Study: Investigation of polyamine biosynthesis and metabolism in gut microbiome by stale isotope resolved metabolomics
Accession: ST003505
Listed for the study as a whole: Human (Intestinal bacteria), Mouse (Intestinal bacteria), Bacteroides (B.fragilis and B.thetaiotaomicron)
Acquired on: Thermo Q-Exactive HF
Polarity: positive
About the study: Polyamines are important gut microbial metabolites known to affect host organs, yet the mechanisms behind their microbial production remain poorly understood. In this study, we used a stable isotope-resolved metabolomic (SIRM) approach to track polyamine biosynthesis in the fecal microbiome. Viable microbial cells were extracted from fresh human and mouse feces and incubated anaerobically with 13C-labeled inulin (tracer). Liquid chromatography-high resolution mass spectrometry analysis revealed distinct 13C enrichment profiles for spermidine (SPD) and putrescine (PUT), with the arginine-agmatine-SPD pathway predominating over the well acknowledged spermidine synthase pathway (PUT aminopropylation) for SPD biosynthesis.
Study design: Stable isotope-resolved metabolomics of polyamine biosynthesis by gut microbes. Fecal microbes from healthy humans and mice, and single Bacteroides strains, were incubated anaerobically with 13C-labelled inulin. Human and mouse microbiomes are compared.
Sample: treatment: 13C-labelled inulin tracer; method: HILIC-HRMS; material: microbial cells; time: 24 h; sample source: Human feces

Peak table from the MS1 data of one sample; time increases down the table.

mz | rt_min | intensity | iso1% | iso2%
104.071 | 13.91 | 5.7e5 | - | -
101.060 | 13.92 | 3.8e5 | - | -
250.194 | 13.94 | 2.6e5 | - | -
133.086 | 13.95 | 9.3e5 | - | -
249.191 | 13.95 | 3.4e5 | - | -
136.021 | 13.97 | 1.1e6 | - | -
248.188 | 13.98 | 7.1e5 | - | -
246.181 | 13.98 | 1.4e6 | 20 | -
104.071 | 13.98 | 7.2e5 | - | -
88.076 | 13.98 | 4.3e5 | - | -
114.055 | 13.98 | 2.6e5 | - | -
70.066 | 13.98 | 2.5e5 | - | -
85.077 | 13.98 | 1.5e5 | - | -
155.079 | 13.98 | 1.3e5 | - | -
116.071 | 13.99 | 2.0e6 | 6 | 2
136.021 | 13.99 | 1.4e6 | - | -
60.045 | 13.99 | 6.4e5 | - | -
251.197 | 13.99 | 2.1e5 | - | -
136.021 | 14.03 | 1.5e6 | - | -
243.145 | 14.03 | 1.3e5 | - | -
133.086 | 14.04 | 1.2e6 | - | -
115.087 | 14.04 | 6.1e5 | - | -
101.060 | 14.04 | 5.6e5 | - | -
136.021 | 14.08 | 1.2e6 | - | -
136.021 | 14.11 | 1.0e6 | - | -
73.065 | 14.14 | 2.0e6 | - | -
133.086 | 14.14 | 1.4e6 | - | -
104.071 | 14.14 | 1.0e6 | - | -
60.045 | 14.14 | 8.2e5 | - | -
88.076 | 14.14 | 5.4e5 | - | -
136.021 | 14.15 | 1.5e6 | - | -
122.081 | 14.15 | 4.0e5 | 6 | -
115.087 | 14.15 | 3.9e5 | - | -
60.045 | 14.16 | 5.8e5 | - | -
136.021 | 14.17 | 1.2e6 | - | -
104.071 | 14.17 | 7.5e5 | - | -
60.045 | 14.18 | 7.9e5 | - | -
74.097 | 14.20 | 2.0e6 | - | -
136.021 | 14.20 | 1.0e6 | - | -
74.061 | 14.21 | 2.1e6 | - | -
60.045 | 14.23 | 6.2e5 | - | -
102.125 | 14.23 | 1.5e5 | - | -
136.021 | 14.24 | 1.1e6 | - | -
133.086 | 14.25 | 6.0e5 | - | -
74.097 | 14.29 | 2.1e6 | - | -
104.071 | 14.29 | 6.4e5 | - | -
60.045 | 14.29 | 5.9e5 | - | -
74.061 | 14.30 | 2.1e6 | - | -
266.161 | 14.30 | 3.5e5 | 17 | -
122.081 | 14.30 | 3.4e5 | - | -
133.584 | 14.30 | 2.3e5 | - | -
102.124 | 14.30 | 1.5e5 | - | -
189.134 | 14.30 | 1.5e5 | - | -
60.045 | 14.34 | 5.5e5 | - | -
136.021 | 14.34 | 1.3e6 | - | -
104.071 | 14.34 | 6.8e5 | - | -
161.128 | 14.34 | 2.1e5 | - | -
257.153 | 14.34 | 1.4e5 | - | -
136.021 | 14.41 | 1.3e6 | - | -
101.060 | 14.41 | 7.3e5 | - | -
60.045 | 14.41 | 7.2e5 | 4 | -
122.081 | 14.41 | 4.1e5 | - | -
74.097 | 14.44 | 1.6e6 | - | -
136.021 | 14.45 | 1.2e6 | - | -
60.045 | 14.45 | 5.8e5 | - | -
102.125 | 14.48 | 1.3e5 | - | -
136.021 | 14.49 | 1.2e6 | - | -
73.065 | 14.50 | 1.6e6 | - | -
104.071 | 14.50 | 8.2e5 | - | -
60.045 | 14.50 | 7.4e5 | - | -
88.076 | 14.50 | 4.4e5 | - | -
122.081 | 14.50 | 4.0e5 | - | -
72.081 | 14.50 | 2.5e5 | - | -
319.161 | 14.50 | 1.6e5 | - | -
136.021 | 14.53 | 1.5e6 | - | -
104.071 | 14.56 | 7.2e5 | - | -
60.045 | 14.56 | 5.8e5 | - | -
132.113 | 14.58 | 5.6e5 | - | -
136.021 | 14.59 | 1.6e6 | - | -
136.021 | 14.63 | 1.2e6 | - | -
101.060 | 14.63 | 7.5e5 | - | -
132.113 | 14.63 | 7.1e5 | - | -
80.050 | 14.68 | 1.9e6 | - | -
136.021 | 14.69 | 1.3e6 | - | -
132.113 | 14.70 | 9.7e5 | 7 | -
60.045 | 14.70 | 7.8e5 | - | -
72.081 | 14.70 | 2.4e5 | - | -
104.071 | 14.71 | 8.6e5 | - | -
136.021 | 14.72 | 1.4e6 | - | -
132.113 | 14.73 | 1.1e6 | - | -
104.071 | 14.73 | 8.3e5 | - | -
74.061 | 14.77 | 2.1e6 | - | -
133.086 | 14.78 | 1.6e6 | - | -
136.021 | 14.78 | 1.3e6 | - | -
132.113 | 14.78 | 1.0e6 | - | -
104.071 | 14.78 | 9.4e5 | - | -
88.076 | 14.78 | 5.3e5 | - | -
101.060 | 14.80 | 4.8e5 | - | -
228.145 | 14.81 | 2.4e5 | - | -
60.045 | 14.82 | 5.7e5 | - | -
136.021 | 14.87 | 1.1e6 | - | -
101.060 | 14.87 | 4.5e5 | - | -
128.071 | 14.89 | 6.2e5 | - | -
60.045 | 14.89 | 5.8e5 | - | -
101.060 | 14.91 | 5.4e5 | - | -
60.045 | 14.91 | 5.8e5 | - | -
84.081 | 14.92 | 2.2e6 | - | -
104.071 | 14.93 | 8.2e5 | - | -
60.045 | 14.93 | 7.0e5 | - | -
88.076 | 14.93 | 4.2e5 | 5 | -
146.165 | 14.95 | 1.4e6 | - | -
148.172 | 14.95 | 1.1e6 | - | -
255.097 | 14.95 | 7.2e5 | 15 | 9
158.165 | 14.95 | 5.8e5 | - | -
123.055 | 14.95 | 4.8e5 | 9 | -
260.114 | 14.95 | 3.9e5 | 11 | -
190.182 | 14.95 | 3.9e5 | 13 | 28
188.176 | 14.95 | 3.9e5 | - | -
160.172 | 14.95 | 2.5e5 | 19 | -
234.077 | 14.95 | 2.5e5 | - | -
136.021 | 14.96 | 1.6e6 | - | -
372.101 | 14.96 | 2.4e5 | - | -
102.092 | 14.97 | 1.1e6 | - | -
60.045 | 15.00 | 6.8e5 | - | -
101.060 | 15.00 | 6.5e5 | - | -
88.076 | 15.00 | 4.2e5 | - | -
388.127 | 15.00 | 1.7e5 | 29 | -
86.097 | 15.00 | 1.5e5 | - | -
103.123 | 15.00 | 2.5e5 | - | -
88.095 | 15.00 | 2.3e5 | - | -
90.092 | 15.01 | 2.1e5 | - | -
99.092 | 15.03 | 6.6e5 | - | -
147.106 | 15.03 | 1.9e5 | - | -
149.175 | 15.03 | 1.5e5 | - | -
150.178 | 15.03 | 1.3e5 | - | -
131.090 | 15.04 | 4.5e5 | - | -
147.168 | 15.04 | 1.9e5 | - | -
102.092 | 15.06 | 1.7e6 | - | -
136.021 | 15.06 | 1.1e6 | - | -
74.097 | 15.07 | 1.7e6 | - | -
131.089 | 15.07 | 5.9e5 | - | -
150.123 | 15.08 | 1.4e5 | - | -
136.021 | 15.10 | 1.4e6 | - | -
133.086 | 15.10 | 1.8e6 | - | -
99.092 | 15.10 | 1.5e6 | 6 | -
85.085 | 15.10 | 1.2e6 | - | -
60.045 | 15.10 | 9.4e5 | - | -
104.071 | 15.10 | 7.7e5 | - | -
88.076 | 15.10 | 7.0e5 | - | -
88.095 | 15.10 | 5.0e5 | - | -
100.076 | 15.10 | 5.0e5 | - | -
150.123 | 15.10 | 2.0e5 | - | -
85.065 | 15.10 | 1.6e5 | - | -
169.095 | 15.11 | 8.2e5 | - | -
152.129 | 15.11 | 5.6e5 | - | -
148.110 | 15.11 | 2.9e5 | - | -
293.218 | 15.11 | 4.5e5 | 14 | -
60.045 | 15.14 | 5.5e5 | - | -
358.200 | 15.15 | 1.4e6 | 13 | 3
129.102 | 15.15 | 5.3e5 | - | -
147.117 | 15.15 | 2.2e5 | - | -
150.123 | 15.15 | 1.5e5 | - | -
134.100 | 15.15 | 1.4e5 | - | -
146.165 | 15.15 | 1.3e6 | - | -
151.126 | 15.15 | 6.2e5 | - | -
285.167 | 15.15 | 1.7e5 | 26 | -
174.124 | 15.15 | 1.5e5 | - | -
136.021 | 15.16 | 1.3e6 | - | -
139.112 | 15.16 | 6.4e5 | - | -
149.117 | 15.17 | 1.3e5 | - | -
82.066 | 15.18 | 1.5e5 | - | -
102.092 | 15.18 | 2.1e6 | - | -
150.123 | 15.18 | 1.5e5 | - | -
147.107 | 15.20 | 1.9e5 | - | -
136.021 | 15.20 | 1.2e6 | - | -
99.092 | 15.20 | 1.0e6 | - | -
73.065 | 15.21 | 1.6e6 | - | -
144.065 | 15.21 | 3.6e5 | - | -
117.102 | 15.21 | 1.9e5 | - | -
147.108 | 15.21 | 1.4e5 | - | -
407.162 | 15.22 | 2.3e5 | - | -
101.060 | 15.23 | 5.9e5 | - | -
60.045 | 15.23 | 5.7e5 | - | -
136.021 | 15.24 | 1.1e6 | - | -
74.061 | 15.26 | 2.1e6 | - | -
143.081 | 15.26 | 1.6e5 | - | -
74.097 | 15.29 | 1.9e6 | - | -
521.107 | 15.29 | 2.4e5 | - | -
104.071 | 15.30 | 8.9e5 | - | -
60.045 | 15.30 | 8.2e5 | - | -
88.076 | 15.30 | 5.0e5 | - | -
122.081 | 15.30 | 4.0e5 | 7 | -
148.060 | 15.30 | 1.5e5 | - | -
73.065 | 15.31 | 2.1e6 | - | -
136.021 | 15.31 | 1.6e6 | - | -
139.112 | 15.31 | 8.7e5 | - | -
101.060 | 15.31 | 7.0e5 | - | -
145.122 | 15.31 | 4.7e5 | - | -
143.107 | 15.31 | 3.4e5 | - | -
388.127 | 15.31 | 2.4e5 | - | -
149.045 | 15.31 | 1.8e5 | - | -
373.097 | 15.31 | 1.5e5 | 28 | -
239.139 | 15.36 | 3.0e5 | 17 | -
261.057 | 15.36 | 1.5e5 | - | -
60.045 | 15.36 | 6.9e5 | - | -
149.005 | 15.36 | 3.4e5 | - | -
100.076 | 15.38 | 1.6e5 | - | -
104.071 | 15.38 | 5.2e5 | - | -
279.976 | 15.39 | 1.8e5 | - | -
60.045 | 15.40 | 5.9e5 | - | -
317.192 | 15.40 | 1.4e5 | - | -
136.021 | 15.41 | 1.4e6 | - | -
60.045 | 15.43 | 6.3e5 | - | -
88.076 | 15.43 | 3.7e5 | - | -
102.125 | 15.43 | 1.4e5 | - | -
136.021 | 15.44 | 1.3e6 | - | -
104.071 | 15.46 | 6.4e5 | - | -
130.097 | 15.46 | 2.8e5 | - | -
136.021 | 15.48 | 1.1e6 | - | -
104.071 | 15.48 | 6.4e5 | - | -
101.060 | 15.48 | 5.6e5 | - | -
136.021 | 15.50 | 1.3e6 | - | -
130.097 | 15.52 | 8.7e5 | - | -
129.113 | 15.53 | 1.8e5 | - | -
70.066 | 15.53 | 3.1e5 | - | -
104.071 | 15.54 | 8.0e5 | - | -
60.045 | 15.54 | 6.8e5 | - | -
136.021 | 15.56 | 1.8e6 | - | -
60.045 | 15.56 | 8.9e5 | 3 | -
101.060 | 15.56 | 8.7e5 | - | -
88.076 | 15.56 | 5.8e5 | - | -
70.066 | 15.56 | 5.5e5 | - | -
129.113 | 15.56 | 4.4e5 | - | -
122.081 | 15.56 | 4.3e5 | - | -
143.107 | 15.56 | 4.2e5 | - | -
116.071 | 15.56 | 3.3e5 | 4 | -
169.095 | 15.56 | 1.5e5 | - | -
121.086 | 15.57 | 1.7e5 | - | -
127.098 | 15.58 | 1.1e6 | - | -
112.087 | 15.59 | 7.6e5 | - | -
145.108 | 15.59 | 1.3e5 | - | -
136.021 | 15.61 | 1.2e6 | - | -
70.066 | 15.61 | 6.4e5 | - | -
160.172 | 15.61 | 2.2e5 | - | -
104.071 | 15.62 | 5.5e5 | - | -
84.081 | 15.63 | 1.8e6 | - | -
80.050 | 15.63 | 1.7e6 | - | -
128.071 | 15.63 | 9.8e5 | - | -
146.165 | 15.63 | 9.0e5 | - | -
60.045 | 15.63 | 5.8e5 | - | -
88.076 | 15.63 | 3.6e5 | 7 | -
175.111 | 15.63 | 1.5e5 | - | -
129.113 | 15.63 | 9.0e5 | - | -
133.107 | 15.66 | 1.6e5 | - | -
136.021 | 15.66 | 1.5e6 | - | -
70.066 | 15.67 | 1.2e6 | - | -
112.087 | 15.67 | 1.6e6 | - | -
60.045 | 15.67 | 5.8e5 | - | -
147.168 | 15.67 | 1.7e5 | - | -
80.050 | 15.69 | 1.6e6 | - | -
129.113 | 15.69 | 1.1e6 | - | -
112.087 | 15.70 | 1.6e6 | - | -
70.066 | 15.70 | 1.3e6 | - | -
158.092 | 15.71 | 1.7e5 | - | -
178.129 | 15.72 | 1.0e6 | - | -
84.081 | 15.73 | 2.1e6 | - | -
133.086 | 15.73 | 1.7e6 | - | -
146.165 | 15.73 | 1.5e6 | - | -
148.172 | 15.73 | 1.1e6 | - | -
60.045 | 15.73 | 1.1e6 | 4 | -
104.071 | 15.73 | 9.4e5 | - | -
101.060 | 15.73 | 8.1e5 | - | -
158.165 | 15.73 | 6.5e5 | - | -
114.055 | 15.73 | 3.9e5 | 7 | -
133.107 | 15.73 | 3.1e5 | - | -
128.082 | 15.73 | 2.5e5 | - | -
148.108 | 15.73 | 1.8e5 | - | -
134.111 | 15.73 | 1.7e5 | - | -
60.056 | 15.73 | 1.6e5 | - | -
73.065 | 15.74 | 1.2e6 | - | -
74.097 | 15.75 | 1.8e6 | - | -
133.107 | 15.76 | 1.9e5 | - | -
84.081 | 15.77 | 1.1e6 | - | -
173.103 | 15.77 | 8.1e5 | - | -
60.045 | 15.77 | 6.6e5 | - | -
386.206 | 15.77 | 4.0e5 | 16 | -
146.092 | 15.77 | 2.7e5 | - | -
349.230 | 15.77 | 1.9e5 | 16 | -
174.087 | 15.77 | 3.2e5 | - | -
130.117 | 15.77 | 1.3e5 | - | -
175.125 | 15.78 | 1.9e5 | - | -
73.065 | 15.79 | 1.5e6 | - | -
101.060 | 15.79 | 4.7e5 | - | -
175.111 | 15.80 | 3.2e5 | - | -
371.101 | 15.80 | 1.1e6 | 27 | -
176.116 | 15.80 | 6.1e5 | - | -
179.132 | 15.80 | 5.1e5 | - | -
128.101 | 15.80 | 3.0e5 | - | -
130.086 | 15.80 | 2.5e5 | - | -
180.135 | 15.80 | 2.0e5 | - | -
316.088 | 15.80 | 1.7e5 | 19 | -
80.050 | 15.81 | 1.5e6 | - | -
136.021 | 15.82 | 1.5e6 | - | -
145.108 | 15.82 | 3.7e5 | 8 | -
197.101 | 15.82 | 2.6e5 | - | -
129.104 | 15.82 | 1.5e5 | - | -
181.139 | 15.82 | 1.4e5 | - | -
136.021 | 15.84 | 1.3e6 | - | -
60.045 | 15.84 | 7.8e5 | - | -
104.071 | 15.84 | 7.0e5 | - | -
133.107 | 15.84 | 2.4e5 | - | -
175.112 | 15.84 | 2.4e5 | - | -
129.113 | 15.87 | 1.3e6 | - | -
145.108 | 15.88 | 2.7e5 | - | -
139.112 | 15.88 | 6.7e5 | - | -
73.065 | 15.89 | 2.0e6 | - | -
99.081 | 15.89 | 2.2e5 | - | -
119.107 | 15.89 | 1.6e5 | - | -
70.066 | 15.91 | 1.2e6 | - | -
70.066 | 15.95 | 1.1e6 | - | -
112.087 | 15.95 | 1.4e6 | - | -
104.071 | 15.95 | 5.0e5 | - | -
88.076 | 15.95 | 3.9e5 | - | -
102.131 | 15.95 | 1.5e5 | - | -
133.107 | 15.95 | 1.3e5 | - | -
136.021 | 15.96 | 1.4e6 | - | -
214.130 | 15.96 | 1.9e5 | - | -
112.087 | 15.99 | 1.2e6 | - | -
70.066 | 15.99 | 9.2e5 | - | -
129.113 | 15.99 | 6.9e5 | - | -
73.065 | 15.99 | 1.9e6 | - | -
127.098 | 16.00 | 1.7e6 | - | -
101.060 | 16.00 | 6.3e5 | - | -
145.122 | 16.00 | 3.9e5 | - | -
102.124 | 16.00 | 1.6e5 | - | -
136.021 | 16.02 | 1.1e6 | - | -
104.071 | 16.05 | 5.8e5 | - | -
60.045 | 16.05 | 5.4e5 | - | -
136.021 | 16.05 | 1.8e6 | - | -
127.098 | 16.05 | 1.6e6 | - | -
122.081 | 16.05 | 3.9e5 | - | -
160.172 | 16.05 | 2.2e5 | - | -
308.243 | 16.05 | 2.2e5 | - | -
130.086 | 16.05 | 1.9e5 | - | -
244.140 | 16.05 | 1.6e5 | - | -
144.102 | 16.05 | 1.3e5 | - | -
70.066 | 16.07 | 5.5e5 | - | -
104.071 | 16.09 | 5.2e5 | - | -
127.098 | 16.10 | 9.0e5 | - | -
101.060 | 16.10 | 6.9e5 | - | -
70.066 | 16.10 | 4.4e5 | - | -
129.113 | 16.10 | 3.3e5 | 10 | -
60.045 | 16.12 | 6.8e5 | - | -
112.087 | 16.12 | 5.7e5 | - | -
143.107 | 16.12 | 2.6e5 | - | -
104.071 | 16.13 | 6.7e5 | - | -
130.097 | 16.14 | 1.9e6 | - | -
101.060 | 16.14 | 7.3e5 | - | -
136.021 | 16.15 | 1.3e6 | - | -
60.045 | 16.15 | 7.3e5 | - | -
130.097 | 16.16 | 1.4e6 | - | -
136.021 | 16.18 | 1.2e6 | - | -
60.045 | 16.18 | 6.4e5 | - | -
101.060 | 16.18 | 5.6e5 | - | -
74.097 | 16.19 | 2.2e6 | - | -
60.045 | 16.20 | 5.1e5 | - | -
101.060 | 16.22 | 3.6e5 | - | -
73.065 | 16.23 | 2.1e6 | - | -
130.097 | 16.23 | 1.2e6 | - | -
136.021 | 16.23 | 1.1e6 | - | -
60.045 | 16.23 | 7.8e5 | 3 | -
104.071 | 16.23 | 6.9e5 | 6 | -
101.060 | 16.23 | 6.7e5 | - | -
88.076 | 16.23 | 4.8e5 | - | -
136.021 | 16.27 | 1.5e6 | - | -
60.045 | 16.29 | 7.2e5 | - | -
104.071 | 16.30 | 7.6e5 | - | -
146.165 | 16.30 | 5.9e5 | - | -
122.081 | 16.30 | 3.8e5 | - | -
129.113 | 16.30 | 1.4e5 | - | -
74.061 | 16.34 | 2.1e6 | - | -
104.071 | 16.35 | 5.7e5 | - | -
74.061 | 16.35 | 1.9e6 | - | -
136.021 | 16.39 | 1.3e6 | - | -
130.097 | 16.39 | 6.0e5 | - | -
101.060 | 16.40 | 6.6e5 | - | -
123.040 | 16.40 | 2.6e5 | - | -
97.992 | 16.40 | 1.4e5 | - | -
133.086 | 16.43 | 2.1e6 | 7 | 1
60.045 | 16.43 | 1.3e6 | 3 | -
101.060 | 16.43 | 1.0e6 | 4 | -
104.071 | 16.43 | 9.5e5 | - | -
102.092 | 16.43 | 8.5e5 | 5 | -
88.076 | 16.43 | 6.9e5 | - | -
130.097 | 16.43 | 6.5e5 | - | -
145.122 | 16.43 | 5.1e5 | 9 | -
79.022 | 16.43 | 3.8e5 | - | -
99.081 | 16.43 | 3.1e5 | - | -
87.045 | 16.43 | 3.0e5 | - | -
112.087 | 16.43 | 2.2e5 | - | -
